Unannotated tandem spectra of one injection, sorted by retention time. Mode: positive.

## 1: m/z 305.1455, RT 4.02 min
≤ 10 %	95.088 97.068 99.048 105.039 107.052 107.088 109.105 121.070 121.103 122.066 131.087 135.086 135.123 147.084 149.100 151.117 161.101 171.120 179.136 215.030 241.077 259.092 261.158 272.209 288.205 303.161 303.225
> 40 %	305.145

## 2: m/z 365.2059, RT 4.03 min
≤ 10 %	93.073 95.051 109.069 111.085 123.085 125.101 133.108 135.085 139.078 149.066 149.102 163.080 163.118 165.100 167.075 181.055 191.112 247.137 251.132 299.094 309.176 317.100 347.195 347.251
10–40 %	349.209 363.190 363.225
> 40 %	365.205

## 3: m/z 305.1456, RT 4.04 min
10–40 %	81.073 95.053 97.067 105.036 105.072 107.054 107.089 109.068 109.104 119.090 121.070 123.046 123.084 127.079 131.088 135.086 139.081 145.106 147.083 160.090 161.102 163.115 165.094 261.110 288.204 303.132 303.170
> 40 %	305.146

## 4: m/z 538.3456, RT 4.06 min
10–40 %	73.032 102.072 124.085 125.101 155.105 163.116 167.076 225.086 233.085 243.097 249.154 261.112 277.111 279.164 285.079 309.180 311.196 331.162 337.118 349.206 351.157 351.222 512.285 536.309
> 40 %	89.063 133.089 177.117 535.304

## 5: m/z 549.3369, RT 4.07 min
≤ 10 %	144.081 155.104 166.098 249.155 251.169 267.164 305.143 309.144 321.144 321.178 323.117 323.195 325.212 335.194 337.173 337.211 339.129 363.188 365.145 365.210 547.266 547.305
10–40 %	89.063 133.090 177.118 233.084 338.117
> 40 %	337.116

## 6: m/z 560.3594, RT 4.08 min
≤ 10 %	90.067 111.076 131.074 134.094 333.183 335.160 335.193 347.161 347.185 351.192 557.322 557.815
10–40 %	73.031 80.058 87.048 102.071 124.085 146.097 155.104 177.118 233.086 249.156 337.116 349.176 349.209 351.225
> 40 %	89.064 133.090

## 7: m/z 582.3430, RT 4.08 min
≤ 10 %	89.063 90.068 133.090 134.093 144.082 149.068 166.095 177.117 181.056 181.094 184.082 188.109 209.089 218.106 221.143 222.151 233.087 267.168 309.179 323.196 325.139 337.116 375.185 558.033 579.335 579.834 580.337
> 40 %	582.343

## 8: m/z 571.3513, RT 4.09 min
≤ 10 %	90.067 131.074 134.094 155.107 178.121 249.154 289.113 412.228 552.346
10–40 %	87.048 102.071 104.111 124.084 144.082 166.096 221.146 337.115 349.209 361.173 363.191 365.150 365.206 568.345 569.342
> 40 %	89.063 133.091 177.118 184.080

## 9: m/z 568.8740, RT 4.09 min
≤ 10 %	80.058 102.071 134.092 155.108 166.095 193.129 309.188 325.157 337.113 351.190 361.209 451.244 534.330
10–40 %	87.047 104.111 124.084 144.081 221.145 361.176 363.190 537.306 566.325 566.834
> 40 %	89.063 133.090 177.118 184.079 567.328

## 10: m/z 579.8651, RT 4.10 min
≤ 10 %	87.047 103.043 338.124 367.180
10–40 %	102.071 124.086 144.083 151.047 166.095 177.118 181.056 188.107 221.146 233.084 265.155 267.167 277.103 309.179 335.195 337.113 337.205 351.222 365.149 367.221 577.338 578.340
> 40 %	89.064 133.090

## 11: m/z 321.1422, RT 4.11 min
≤ 10 %	95.051 97.068 107.089 109.068 119.088 123.048 123.085 131.088 133.105 135.085 137.064 137.099 145.107 147.121 149.101 153.096 159.083 163.118 171.120 185.107 197.139 205.093 288.206 305.182 306.219 319.129 319.165
> 40 %	321.142

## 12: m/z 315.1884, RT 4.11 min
≤ 10 %	93.075 95.090 98.979 106.041 109.070 109.105 123.085 125.066 133.070 135.086 141.095 147.084 150.068 151.077 153.097 159.002 169.091 177.015 183.004 201.014 215.031 219.026 231.025 267.102
10–40 %	105.037 107.053
> 40 %	149.065 315.188

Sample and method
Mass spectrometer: maXis
Study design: Test of swab sampling for the International Space Station project. Swabs were loaded at different dose levels and compared with transfer controls, plate blanks and pooled QC samples.
Sample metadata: material: swab; dose: low
Project: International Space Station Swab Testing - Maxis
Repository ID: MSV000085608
